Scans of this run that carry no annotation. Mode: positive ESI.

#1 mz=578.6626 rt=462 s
{"m_z": [237.843,241.885,242.903,249.999,263.985,318.983,375.974,380.109,442.655,458.712,480.952,553.232,578.657], "int": [0.03,0.06,0.09,0.19,0.11,0.12,0.16,0.11,0.06,0.07,0.06,0.07,1.00]}

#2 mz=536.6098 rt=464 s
{"m_z": [207.037,237.078,267.003,268.889,282.280,284.327,298.284,298.345,301.063,355.075,356.063,371.062,371.105,372.104,373.095,382.057,496.109,536.608], "int": [0.11,0.10,0.33,0.10,0.10,0.16,0.13,0.11,0.11,0.36,0.18,0.12,0.28,0.14,0.17,0.12,0.10,1.00]}

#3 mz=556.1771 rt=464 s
{"m_z": [207.036,222.953,223.060,224.064,225.041,267.998,287.007,298.095,299.052,355.076,356.075,357.069,371.101,372.102,373.100,552.633,553.641,554.648], "int": [0.37,0.13,0.20,0.38,0.21,0.32,0.21,0.13,0.14,0.31,0.23,0.15,0.49,1.00,0.25,0.46,0.70,0.21]}

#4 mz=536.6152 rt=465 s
{"m_z": [206.036,228.124,266.991,282.278,284.341,294.132,298.349,300.323,314.366,340.067,343.104,355.077,371.102,372.117,410.114,534.594,536.610], "int": [0.06,0.12,0.05,0.05,0.05,0.03,0.10,0.11,0.05,0.06,0.06,0.09,0.13,0.06,0.05,0.03,1.00]}

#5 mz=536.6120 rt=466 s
{"m_z": [250.967,265.027,266.994,281.052,282.281,285.010,286.030,299.302,330.017,357.068,372.101,402.830,424.328,481.863,489.805,509.072,534.604,536.616], "int": [0.07,0.09,0.05,0.06,0.05,0.06,0.07,0.07,0.04,0.05,0.06,0.06,0.05,0.07,0.08,0.08,0.05,1.00]}

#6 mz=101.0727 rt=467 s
{"m_z": [101.054,101.073], "int": [0.14,1.00]}

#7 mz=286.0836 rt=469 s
{"m_z": [90.025,185.957,228.118,229.134,243.155], "int": [0.05,0.05,1.00,0.36,0.16]}

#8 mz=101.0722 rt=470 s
{"m_z": [98.491,101.070], "int": [0.05,1.00]}

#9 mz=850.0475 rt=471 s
{"m_z": [235.977,258.810,291.226,313.195,342.061,452.933,471.977,515.963,517.612,582.956,644.034,655.994,657.965,761.062,784.010,793.401,808.007,834.384], "int": [0.19,0.22,0.16,0.17,0.14,0.20,0.14,0.17,0.23,0.19,0.17,0.19,0.13,0.15,0.18,0.16,1.00,0.20]}

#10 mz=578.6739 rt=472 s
{"m_z": [228.115,237.216,298.328,300.354,342.750,403.999,529.793,539.869,576.569,576.631], "int": [0.66,1.00,0.71,0.71,0.92,0.86,0.41,0.51,0.36,0.69]}

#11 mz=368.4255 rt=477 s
{"m_z": [123.121,208.875,210.086,229.125,236.143,308.710,311.267,366.398,368.426], "int": [0.08,0.07,0.06,0.05,0.04,0.02,0.04,0.05,1.00]}

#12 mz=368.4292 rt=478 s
{"m_z": [80.949,113.130,147.085,148.075,209.075,228.119,265.825,270.978,277.045,309.147,326.740,328.013,331.163,344.189,368.428], "int": [0.05,0.04,0.02,0.03,0.04,0.07,0.01,0.03,0.03,0.04,0.02,0.03,0.02,0.04,1.00]}

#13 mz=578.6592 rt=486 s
{"m_z": [163.099,244.193,301.980,330.746,352.261,365.856,372.893,542.620,576.637,578.662], "int": [0.06,0.13,0.07,0.09,0.04,0.07,0.07,0.06,0.05,1.00]}

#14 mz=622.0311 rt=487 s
{"m_z": [227.006,228.113,228.202,229.922,249.961,274.932,331.019,331.943,373.952,413.962,416.301,478.019,520.010,539.983,540.004,589.098,620.425,622.036], "int": [0.08,0.10,0.06,0.06,0.07,0.08,0.06,0.10,0.07,0.09,0.06,0.14,0.05,0.08,0.10,0.06,0.10,1.00]}

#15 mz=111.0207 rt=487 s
{"m_z": [110.076,111.091], "int": [1.00,0.36]}

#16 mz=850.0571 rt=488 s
{"m_z": [228.120,274.135,291.221,299.919,349.826,359.052,361.794,406.901,451.942,475.945,532.914,572.774,676.991,707.020,807.994,836.535,841.308,850.045], "int": [0.90,0.40,0.62,0.38,0.23,0.24,0.27,0.29,0.25,0.31,0.26,0.28,0.21,0.20,1.00,0.32,0.27,0.60]}

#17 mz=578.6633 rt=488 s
{"m_z": [169.046,188.121,255.258,264.986,298.341,315.289,326.358,326.383,328.067,364.795,402.075,422.689,505.667,520.276,535.032,569.339,575.438,578.660], "int": [0.06,0.08,0.08,0.09,0.20,0.04,0.06,0.03,0.07,0.06,0.08,0.07,0.05,0.09,0.10,0.04,0.06,1.00]}

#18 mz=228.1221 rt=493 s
{"m_z": [191.179,211.130,228.125], "int": [0.10,0.06,1.00]}

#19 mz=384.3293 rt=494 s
{"m_z": [249.236,320.722,321.318,337.337,338.339,349.342,367.271,381.863,382.459,384.333], "int": [0.14,0.04,0.18,0.19,0.21,0.11,0.14,0.14,0.15,1.00]}

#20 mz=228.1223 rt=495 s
{"m_z": [200.126,228.119], "int": [0.10,1.00]}

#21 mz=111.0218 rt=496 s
{"m_z": [108.772], "int": [1.00]}

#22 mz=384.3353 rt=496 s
{"m_z": [111.120,179.918,213.185,228.122,338.325,339.355,342.303,345.276,382.464], "int": [1.00,0.44,0.69,0.24,0.47,0.29,0.79,0.30,0.51]}

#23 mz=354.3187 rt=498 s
{"m_z": [85.097,89.047,99.061,101.039,113.079,118.078,129.074,141.105,143.084,145.102,154.101,205.166,313.288,314.287,314.783,329.917,331.302,354.317], "int": [0.04,0.04,0.10,0.07,0.06,0.03,0.06,0.04,0.04,0.04,0.03,0.05,0.14,0.04,0.04,0.04,0.49,1.00]}

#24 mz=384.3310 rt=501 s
{"m_z": [205.155,216.190,221.916,324.741,338.365,348.987,349.263,350.905,365.356,382.330,382.413], "int": [0.97,0.19,0.85,0.99,0.53,0.41,1.00,0.42,0.81,0.56,0.38]}

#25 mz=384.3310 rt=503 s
{"m_z": [158.961,179.107,184.168,208.101,229.126,249.160,303.859,316.831,321.159,330.747,364.351], "int": [0.43,0.34,0.42,1.00,0.42,0.49,0.59,0.38,0.49,0.22,0.22]}

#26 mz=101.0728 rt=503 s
{"m_z": [101.070], "int": [1.00]}

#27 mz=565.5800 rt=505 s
{"m_z": [228.121,268.265,281.299,282.269,283.267,299.306,300.324,309.330,310.309,311.308,327.346,328.780,348.852,393.293,546.484,547.041,562.617,563.646], "int": [0.88,0.29,0.42,1.00,0.62,0.47,0.59,0.56,0.85,0.21,0.53,0.21,0.24,0.53,0.26,0.45,0.33,0.32]}

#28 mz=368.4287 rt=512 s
{"m_z": [162.901,201.164,228.124,255.152,290.030,309.030,341.047,366.367,368.425], "int": [0.08,0.10,0.29,0.07,0.07,0.06,0.09,0.06,1.00]}

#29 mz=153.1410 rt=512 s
{"m_z": [94.063,96.078], "int": [1.00,0.73]}

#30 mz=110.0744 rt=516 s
{"m_z": [99.516,110.073], "int": [0.19,1.00]}

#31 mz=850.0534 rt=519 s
{"m_z": [101.097,115.109,117.087,256.819,264.097,320.916,337.125,355.184,371.112,578.196,614.947,644.883,646.510,683.297,808.010,808.536,822.253,850.052], "int": [0.18,0.18,0.23,0.24,0.15,0.15,0.18,0.15,0.21,0.16,0.18,0.19,0.16,0.23,1.00,0.20,0.20,0.55]}

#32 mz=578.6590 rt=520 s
{"m_z": [95.087,223.970,228.122,231.083,282.105,298.349,299.349,313.312,341.015,345.235,359.331,363.181,428.937,462.898,522.602,576.347,576.496,578.657], "int": [0.05,0.04,0.04,0.05,0.03,0.04,0.05,0.03,0.04,0.03,0.04,0.03,0.04,0.04,0.03,0.04,0.03,1.00]}

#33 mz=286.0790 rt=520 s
{"m_z": [80.946,82.943,217.878,228.120,230.855,263.888,284.290,284.333], "int": [0.16,0.21,0.11,1.00,0.04,0.13,0.20,0.14]}

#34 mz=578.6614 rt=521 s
{"m_z": [173.119,207.113,228.119,234.125,252.137,278.130,296.346,298.344,314.782,327.381,351.022,417.969,522.585,559.035,560.376,575.603,576.556,578.660], "int": [0.03,0.03,0.15,0.03,0.04,0.04,0.04,0.03,0.03,0.02,0.03,0.04,0.02,0.02,0.04,0.03,0.03,1.00]}

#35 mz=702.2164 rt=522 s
{"m_z": [223.065,248.985,267.001,281.054,283.052,297.087,341.016,355.070,356.075,357.069,359.027,371.108,373.102,429.084,431.088,445.122,446.120,702.223], "int": [0.76,0.12,0.28,0.44,0.11,0.12,0.28,0.74,0.43,0.17,0.47,1.00,0.28,0.33,0.19,0.59,0.29,0.15]}

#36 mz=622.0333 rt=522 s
{"m_z": [172.020,204.977,229.122,267.940,272.937,290.924,351.962,373.968,391.974,413.268,447.165,455.989,456.988,475.989,503.958,577.951,619.437,622.032], "int": [0.06,0.07,0.08,0.06,0.05,0.05,0.10,0.05,0.08,0.06,0.06,0.12,0.05,0.05,0.08,0.08,0.06,1.00]}

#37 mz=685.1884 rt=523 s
{"m_z": [173.149,196.862,207.039,223.079,225.045,297.086,299.063,324.985,335.242,341.028,342.016,343.212,355.067,356.073,372.104,372.973,429.082,445.110], "int": [0.31,0.35,0.63,0.37,0.41,0.38,0.83,0.33,0.31,0.53,0.37,0.31,0.71,0.70,0.33,0.36,1.00,0.65]}

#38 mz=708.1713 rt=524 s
{"m_z": [101.073,192.074,217.081,268.021,282.051,298.089,351.044,357.074,371.096,373.104,374.102,432.090,502.987,579.970,688.761,705.592,706.129,708.166], "int": [0.19,0.18,0.11,0.16,0.11,0.14,0.13,0.13,0.19,0.22,0.12,0.27,0.11,0.21,0.14,0.10,0.12,1.00]}

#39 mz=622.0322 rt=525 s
{"m_z": [211.080,228.125,232.983,237.244,269.943,332.962,360.754,373.963,375.000,391.967,393.967,413.388,416.220,457.997,540.002,574.385,619.411,622.029], "int": [0.05,0.05,0.06,0.04,0.04,0.04,0.05,0.04,0.05,0.05,0.05,0.04,0.04,0.10,0.13,0.04,0.07,1.00]}

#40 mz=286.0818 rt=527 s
{"m_z": [80.947,97.064,97.973,130.157,137.057,228.121,228.160,229.130,229.170,254.077,270.159,284.293,286.081], "int": [0.17,0.11,0.05,0.15,0.17,1.00,0.03,0.26,0.10,0.14,0.03,0.07,0.21]}

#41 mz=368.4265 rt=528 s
{"m_z": [197.068,201.162,203.832,207.137,207.204,228.122,233.050,282.084,282.253,284.293,284.813,349.363,368.424], "int": [0.19,0.10,0.06,0.03,0.07,0.30,0.16,0.08,0.03,0.07,0.11,0.14,1.00]}

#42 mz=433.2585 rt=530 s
{"m_z": [109.041,142.023,179.008,195.999,197.006,200.998,206.137,222.975,228.123,228.188,266.073,295.216,304.979,314.768,338.992,391.277,395.127,405.189], "int": [0.40,0.43,0.70,0.40,0.43,0.29,0.39,0.37,1.00,0.44,0.38,0.38,0.29,0.27,0.39,0.28,0.26,0.24]}

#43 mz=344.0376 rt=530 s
{"m_z": [82.947,226.105,228.121,265.178], "int": [0.48,0.20,1.00,0.33]}

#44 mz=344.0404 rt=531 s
{"m_z": [106.972,158.127,228.121,228.142,229.128,304.988,342.256,342.289], "int": [0.07,0.31,1.00,0.36,0.20,0.40,0.27,0.06]}

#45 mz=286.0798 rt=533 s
{"m_z": [80.947,103.071,195.988,228.059,228.120,228.925,229.131,240.039,241.076,249.182,249.315,284.290], "int": [0.12,0.07,0.08,0.03,1.00,0.03,0.20,0.05,0.05,0.04,0.03,0.07]}

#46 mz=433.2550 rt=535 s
{"m_z": [85.104,101.024,147.074,153.094,183.995,196.872,226.992,228.123,229.122,254.830,263.097,267.128,276.237,372.183,375.292], "int": [0.54,0.42,0.28,0.30,0.53,0.25,0.36,1.00,0.25,0.20,0.34,0.30,0.37,0.35,0.29]}

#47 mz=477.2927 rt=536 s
{"m_z": [99.029,107.970,128.149,190.906,215.061,228.123,255.048,309.098,312.755,314.776,371.096,393.296,398.691,419.198,457.377,474.877,475.139,475.399], "int": [0.13,0.26,0.17,0.26,0.19,0.19,0.14,0.19,0.15,0.22,0.18,0.13,0.15,0.19,0.14,0.14,0.17,1.00]}

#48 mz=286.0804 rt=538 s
{"m_z": [80.946,104.091,107.103,177.113,213.015,228.117,228.176,230.933,240.228], "int": [0.25,0.03,0.03,0.13,0.11,1.00,0.12,0.10,0.07]}

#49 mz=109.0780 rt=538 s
{"m_z": [98.949,109.076], "int": [0.19,1.00]}

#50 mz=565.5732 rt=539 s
{"m_z": [160.092,185.113,228.117,229.146,266.241,270.138,282.286,283.308,299.311,310.326,311.307,313.351,326.367,368.295,508.183,562.611,563.378,565.571], "int": [0.26,0.32,1.00,0.32,0.30,0.25,0.56,0.32,0.25,0.75,0.30,0.37,0.31,0.22,0.26,0.36,0.28,0.55]}

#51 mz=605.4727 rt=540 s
{"m_z": [123.087,164.986,196.977,226.096,228.121,251.107,313.079,322.299,324.985,360.130,365.302,398.938,438.177,446.922,557.167,564.987,603.296,605.464], "int": [0.16,0.14,0.13,0.11,0.65,0.11,0.13,0.14,0.11,0.11,0.15,0.15,0.12,0.12,0.16,0.13,0.13,1.00]}

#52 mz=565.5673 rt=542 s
{"m_z": [228.094,228.119,229.130,281.299,282.272,283.279,299.319,309.330,310.308,311.311,327.354,361.216,363.207,397.209,448.027,506.615,550.529,562.594], "int": [0.28,0.22,0.39,0.29,0.29,0.45,0.39,0.34,1.00,0.55,0.26,0.34,0.40,0.25,0.28,0.24,0.32,0.22]}

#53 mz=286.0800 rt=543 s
{"m_z": [80.948,126.968,185.091,226.103,227.205,228.120,228.177,229.123,230.119,230.895,241.102,243.921,256.139,261.884,266.210,267.200,284.303,284.327], "int": [0.14,0.07,0.04,0.05,0.06,1.00,0.03,0.15,0.09,0.02,0.05,0.06,0.06,0.06,0.06,0.09,0.09,0.05]}

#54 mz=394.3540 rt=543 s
{"m_z": [193.069,228.122,281.223,295.238,322.243,322.272,323.250,324.264,337.095,394.351], "int": [0.05,0.26,0.04,0.03,0.03,0.04,0.03,0.04,0.03,1.00]}

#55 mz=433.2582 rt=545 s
{"m_z": [80.949,213.008,219.184,228.120,236.090,254.823,267.118,298.208,317.207,331.931,389.215,431.206], "int": [0.25,0.15,0.18,1.00,0.10,0.12,0.19,0.05,0.11,0.08,0.15,0.21]}

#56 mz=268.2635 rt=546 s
{"m_z": [93.067,169.045,181.079,222.133,226.218,228.116,251.195,268.266], "int": [0.39,0.35,0.30,0.34,0.08,0.12,0.08,1.00]}

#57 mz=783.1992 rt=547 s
{"m_z": [111.083,117.091,228.123,268.004,269.999,301.056,344.013,373.099,375.099,377.093,504.108,561.103,764.876,766.550,781.178,781.527,781.565,783.189], "int": [0.05,0.07,0.17,0.06,0.06,0.07,0.09,0.10,0.06,0.06,0.06,0.08,0.08,0.06,0.94,0.06,0.06,1.00]}

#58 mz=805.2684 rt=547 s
{"m_z": [115.074,175.130,211.151,299.744,330.755,343.155,356.076,374.725,383.318,425.324,487.700,530.008,621.400,679.484,713.543,793.565,795.550,803.222], "int": [0.73,0.64,0.64,0.54,0.59,0.64,0.79,0.57,0.54,0.76,0.59,0.56,0.51,0.60,0.76,0.65,1.00,0.51]}

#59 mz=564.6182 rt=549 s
{"m_z": [226.069,228.119,229.121,282.277,283.280,298.349,309.318,310.311,311.325,344.037,395.141,463.990,495.431,560.313,561.094,561.401,562.236,562.630], "int": [0.12,0.97,0.22,0.77,0.30,1.00,0.34,0.91,0.46,0.27,0.22,0.25,0.43,0.16,0.32,0.27,0.24,0.21]}

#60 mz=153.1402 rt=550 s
{"m_z": [110.068,111.021,133.934,153.138], "int": [0.13,0.12,0.10,1.00]}

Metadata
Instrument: maXis
Run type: blank
Dataset: skin swabs
Accession: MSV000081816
